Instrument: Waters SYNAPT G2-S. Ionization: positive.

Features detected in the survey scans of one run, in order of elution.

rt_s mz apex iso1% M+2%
105 711.039 3.1e3 - -
105 242.063 2.4e3 - -
105 336.107 2.4e3 - -
105 189.075 2.1e3 - -
105 298.051 1.9e3 - -
105 358.045 1.8e3 - -
105 710.032 1.8e3 - -
105 253.117 1.5e3 - -
105 556.214 1.3e3 - -
105 698.048 1.2e3 - -
105 713.039 1.2e3 - -
105 705.017 1.0e3 - -
105 686.056 1.0e3 - -
105 348.169 1.0e3 - -
105 271.065 9.5e2 - -
110 232.154 5.0e3 - -
110 262.089 4.1e3 - -
110 215.138 3.0e3 - -
110 230.186 2.7e3 - -
110 605.051 2.4e3 - -
110 437.078 2.4e3 - -
110 691.050 2.2e3 - -
110 696.051 2.1e3 - -
110 278.065 1.9e3 - -
110 697.057 1.8e3 - -
110 335.066 1.7e3 - -
110 699.047 1.5e3 - -
110 499.752 1.2e3 - -
110 589.135 1.2e3 - -
110 218.064 1.2e3 - -
110 426.245 1.1e3 - -
110 660.121 9.8e2 - -
110 707.030 8.1e2 - -
110 130.086 8.0e2 - -
110 351.041 7.2e2 - -
113 227.139 5.4e3 - -
113 659.097 4.4e3 - -
113 674.070 3.6e3 - -
113 140.017 2.6e3 - -
113 243.560 2.5e3 - -
113 704.026 2.0e3 - -
113 378.008 1.9e3 - -
113 662.077 1.8e3 45 -
113 345.028 1.7e3 - -
113 617.128 1.6e3 - -
113 317.049 1.6e3 - -
113 684.079 1.6e3 69 -
113 177.102 1.4e3 - -
113 246.564 1.4e3 - -
113 611.142 1.3e3 - -
113 317.542 1.2e3 - -
113 346.042 1.2e3 - -
113 131.045 1.2e3 - -
113 370.122 1.1e3 - -
113 614.384 1.1e3 - -
113 618.109 1.1e3 - -
113 679.059 1.1e3 - -
113 618.150 1.1e3 - -
113 255.144 9.5e2 - -
113 688.553 8.9e2 - -
113 400.061 8.1e2 - -
113 614.279 8.1e2 - -
118 308.583 7.5e3 - -
118 466.104 7.0e3 - -
118 238.050 6.2e3 32 -
118 261.053 5.9e3 30 -
118 421.083 5.5e3 17 -
118 224.053 4.9e3 32 -
118 467.089 4.7e3 - -
118 199.071 4.5e3 - -
118 306.075 4.2e3 - -
118 550.125 4.2e3 25 -
118 270.565 3.6e3 - -
118 265.030 3.6e3 - -
118 335.042 3.3e3 - -
118 213.122 2.7e3 - -
118 142.050 2.7e3 - -
118 162.022 2.6e3 - -
118 475.093 2.3e3 - -
118 364.061 2.2e3 - -
118 319.064 2.2e3 - -
118 360.060 2.0e3 - -
118 669.576 1.9e3 49 -
118 677.067 1.9e3 - -
118 522.067 1.7e3 - -
118 211.071 1.7e3 - -
118 274.102 1.7e3 - -
118 215.540 1.6e3 - -
118 176.038 1.5e3 - -
118 102.055 1.5e3 - -
118 219.559 1.3e3 - -
118 256.092 1.3e3 - -
118 692.159 1.3e3 - -
118 681.066 1.2e3 79 -
118 288.540 1.2e3 - -
118 613.992 1.1e3 94 -
118 278.571 1.1e3 - -
118 619.163 9.3e2 - -
122 381.088 7.4e3 19 -
122 344.145 7.3e3 - -
122 209.004 7.0e3 - -
122 350.180 6.9e3 15 -
122 211.020 6.7e3 - -
122 334.042 5.3e3 25 -
122 245.059 5.0e3 - -
122 278.131 4.4e3 - -
122 288.064 4.1e3 - -
122 267.555 4.1e3 - -
122 690.056 4.0e3 - -
122 261.535 3.9e3 19 -
122 691.058 3.6e3 - -
122 233.058 3.6e3 - -
122 241.154 3.1e3 - -
122 298.077 2.9e3 - -
122 237.134 2.7e3 - -
122 664.074 2.7e3 - -
122 213.124 2.7e3 - -
122 658.584 2.5e3 - -
122 613.118 2.5e3 - -
122 197.128 2.4e3 - -
122 340.060 2.4e3 - -
122 676.076 2.3e3 - -
122 173.128 2.3e3 - -
122 142.032 2.3e3 - -
122 185.039 2.3e3 - -
122 693.055 1.9e3 - -
122 361.001 1.8e3 - -
122 145.061 1.8e3 - -
122 170.027 1.8e3 - -
122 181.061 1.8e3 - -
122 297.545 1.7e3 - -
122 362.008 1.6e3 - -
122 260.561 1.6e3 - -
122 353.016 1.6e3 - -
122 672.586 1.6e3 55 -
122 294.539 1.6e3 - -
122 238.093 1.5e3 - -
122 678.065 1.5e3 - -
122 337.062 1.4e3 - -
122 330.071 1.4e3 - -
122 500.246 1.3e3 - -
122 338.040 1.3e3 - -
122 336.040 1.3e3 - -
122 239.049 1.2e3 - -
122 323.035 1.2e3 - -
122 520.114 1.1e3 - -
122 258.110 1.1e3 - -
122 191.048 1.1e3 - -
122 681.080 1.0e3 - -
122 319.058 9.7e2 - -
122 703.047 9.3e2 - -
122 215.048 8.5e2 - -
122 692.557 8.5e2 - -
122 702.041 7.6e2 - -
122 163.116 7.4e2 - -
122 165.064 7.4e2 - -
122 727.020 7.2e2 - -
122 194.067 6.4e2 - -
125 292.201 4.3e3 - -
125 402.124 2.9e3 - -
125 366.127 2.7e3 - -
125 670.177 1.6e3 - -
125 332.110 1.4e3 - -
125 705.032 1.4e3 - -
125 724.029 1.3e3 - -
125 289.046 1.3e3 - -
125 702.078 9.8e2 - -
125 677.559 9.8e2 - -
125 446.086 8.8e2 - -
125 212.128 8.7e2 - -
125 249.134 8.5e2 - -
130 477.070 4.5e3 - -
130 149.019 1.1e3 - -
130 723.066 1.1e3 - -
134 258.133 7.3e3 - -
134 230.139 6.1e3 - -
134 159.113 1.6e3 - -
134 132.102 1.4e3 - -
134 122.024 1.3e3 - -
134 380.057 1.1e3 - -
134 202.069 6.0e2 - -
134 674.033 5.3e2 - -
134 233.157 4.1e2 - -
139 390.093 3.8e3 - -
139 159.065 1.9e3 - -
139 535.188 1.8e3 - -
139 251.064 1.5e3 - -
139 169.986 1.2e3 - -
139 156.042 1.1e3 - -
139 757.201 1.0e3 - -
139 413.264 9.4e2 - -
139 164.930 8.9e2 - -
139 176.067 8.4e2 - -
139 835.139 8.1e2 - -
139 381.589 7.0e2 - -
139 120.102 5.0e2 - -
139 365.273 5.0e2 - -
139 210.050 4.9e2 - -
139 143.032 4.5e2 - -
142 797.189 7.2e3 34 18
142 175.048 6.9e3 - -
142 154.050 3.4e3 - -
142 361.092 1.8e3 - -
142 813.160 1.6e3 32 -
142 314.581 1.6e3 - -
142 136.931 1.5e3 - -
142 281.567 1.5e3 42 -
142 389.071 1.2e3 - -
142 497.125 1.0e3 - -
142 841.156 9.8e2 - -
142 398.075 9.4e2 - -
142 127.039 8.9e2 - -
142 444.030 7.9e2 - -
142 150.914 7.2e2 - -
142 153.911 6.1e2 - -
142 341.588 5.6e2 - -
142 388.609 5.0e2 - -
142 201.887 4.5e2 - -
147 245.160 3.4e3 - -
147 819.171 2.1e3 - -
147 305.576 1.8e3 - -
147 223.107 1.7e3 - -
147 420.154 1.5e3 - -
147 193.930 1.1e3 - -
147 257.148 8.3e2 - -
147 481.149 7.0e2 - -
147 361.041 6.6e2 - -
147 204.057 6.4e2 - -
147 218.928 6.3e2 - -
147 112.052 5.7e2 - -
147 162.076 3.7e2 - -
151 439.047 4.8e3 - -
151 291.104 2.8e3 - -
151 178.072 2.2e3 - -
151 313.085 1.3e3 - -
151 296.079 1.0e3 - -
151 342.129 6.2e2 - -
151 148.062 4.5e2 - -
154 201.073 1.9e3 - -
154 507.756 9.3e2 - -
154 347.156 7.4e2 - -
154 141.959 6.8e2 - -
154 268.909 6.2e2 - -
154 208.943 5.8e2 - -
159 202.107 5.3e3 - -
159 344.047 1.9e3 - -
159 191.084 1.2e3 - -
159 405.008 6.7e2 - -
163 329.025 3.7e3 - -
163 181.010 3.1e3 - -
163 389.986 8.9e2 - -
163 504.501 7.8e2 - -
167 137.094 7.0e3 - -
167 603.112 6.5e3 - -
167 311.030 6.0e3 - -
167 140.068 5.6e3 - -
167 327.595 4.8e3 44 -
167 673.086 3.8e3 - -
167 353.040 3.8e3 14 -
167 156.019 3.6e3 - -
167 525.140 2.7e3 - -
167 676.165 2.2e3 - -
167 250.984 2.2e3 - -
167 291.139 2.2e3 - -
167 198.160 1.6e3 - -
167 225.978 1.5e3 - -
167 599.085 1.4e3 - -
167 239.103 1.2e3 - -
167 619.083 9.9e2 - -
167 193.973 8.8e2 - -
167 205.020 8.8e2 - -
167 238.970 7.5e2 - -
167 369.009 7.1e2 - -
167 608.350 6.6e2 - -
171 175.001 6.5e3 - -
171 249.978 5.9e3 - -
171 174.039 5.3e3 - -
171 174.992 4.1e3 - -
171 191.972 4.0e3 - -
171 327.003 3.9e3 - -
171 537.167 3.5e3 - -
171 120.020 3.1e3 - -
171 208.975 3.0e3 - -
171 236.970 2.5e3 - -
171 284.099 2.4e3 - -
171 742.199 2.3e3 - -
171 192.980 2.1e3 - -
171 323.006 2.0e3 - -
171 643.099 1.9e3 - -
171 686.066 1.9e3 - -
171 596.141 1.8e3 - -
171 689.058 1.8e3 - -
171 613.066 1.7e3 - -
171 290.079 1.6e3 - -
171 321.999 1.6e3 - -
171 207.968 1.3e3 - -
171 221.983 1.0e3 - -
171 288.940 1.0e3 - -
171 368.003 1.0e3 - -
171 666.080 7.4e2 - -
171 197.025 6.7e2 - -
171 247.013 5.9e2 - -
176 510.192 4.1e3 - -
176 532.175 3.0e3 - -
176 651.098 1.9e3 - -
176 669.080 4.9e2 - -
179 256.097 2.1e3 - -
179 508.255 1.4e3 - -
179 145.050 1.4e3 - -
179 508.010 1.2e3 - -
179 329.100 7.4e2 - -
179 400.029 7.2e2 - -
179 102.014 5.4e2 - -
183 152.070 7.1e3 - -
183 370.052 5.7e3 - -
183 372.065 4.1e3 - -
183 203.052 2.5e3 - -
183 174.053 2.2e3 - -
183 194.117 1.6e3 - -
183 136.076 1.2e3 - -
183 386.016 1.0e3 - -
183 371.602 6.2e2 - -
183 169.986 5.5e2 - -
188 292.201 6.4e3 - -
188 173.128 5.7e3 - -
188 499.115 5.1e3 - -
188 389.130 4.6e3 - -
188 297.101 4.0e3 - -
188 385.715 1.9e3 56 -
188 349.138 1.8e3 - -
188 161.033 1.7e3 - -
188 411.113 1.0e3 - -
188 156.043 8.0e2 - -
191 149.060 7.0e3 - -
191 119.072 5.1e3 - -
191 131.049 5.1e3 - -
191 204.033 4.4e3 - -
191 226.024 2.6e3 - -
191 250.038 2.5e3 - -
191 272.020 2.1e3 - -
191 107.050 2.0e3 - -
191 121.065 1.9e3 - -
191 194.066 1.3e3 - -
191 688.112 9.4e2 - -
191 257.147 6.3e2 - -
191 164.930 5.2e2 - -
196 626.055 6.7e3 - -
196 328.694 6.6e3 53 -
196 542.066 5.1e3 - -
196 428.035 5.0e3 - -
196 190.045 4.0e3 - -
196 439.226 3.9e3 - -
196 524.054 3.9e3 - -
196 654.054 3.3e3 - -
196 507.256 2.6e3 34 -
196 232.082 2.6e3 - -
196 648.039 2.5e3 - -
196 461.208 1.9e3 - -
196 642.026 1.5e3 - -
196 481.953 1.5e3 - -
200 641.151 3.8e3 - -
200 254.160 2.9e3 - -
200 283.139 1.1e3 - -
200 213.123 9.0e2 - -
200 365.104 8.4e2 - -
200 431.230 5.6e2 - -
200 414.269 4.9e2 - -
205 539.113 4.6e3 - -
205 310.175 3.3e3 - -
205 634.278 2.5e3 38 -
205 205.097 1.7e3 - -
205 424.102 1.6e3 - -
205 272.170 9.1e2 - -
205 425.185 7.9e2 - -
209 487.267 5.7e3 48 -
209 612.296 5.6e3 40 -
209 159.092 5.4e3 12 -
209 143.073 5.4e3 - -
209 498.257 5.2e3 - -
209 132.081 4.8e3 - -
209 142.065 4.4e3 - -
209 243.044 4.3e3 - -
209 130.066 3.3e3 - -
209 656.260 3.0e3 - -
209 115.054 2.7e3 - -
209 160.076 2.5e3 - -
209 306.190 2.4e3 - -
209 288.179 2.3e3 - -
209 214.018 2.2e3 - -
209 339.054 2.2e3 - -
209 311.031 2.0e3 - -
209 265.034 2.0e3 - -
209 117.058 1.9e3 - -
209 434.227 1.6e3 42 -
209 229.088 1.5e3 - -
209 110.071 1.4e3 - -
209 484.752 1.3e3 - -
209 257.076 1.2e3 - -
209 179.048 9.9e2 - -
209 123.079 9.7e2 - -
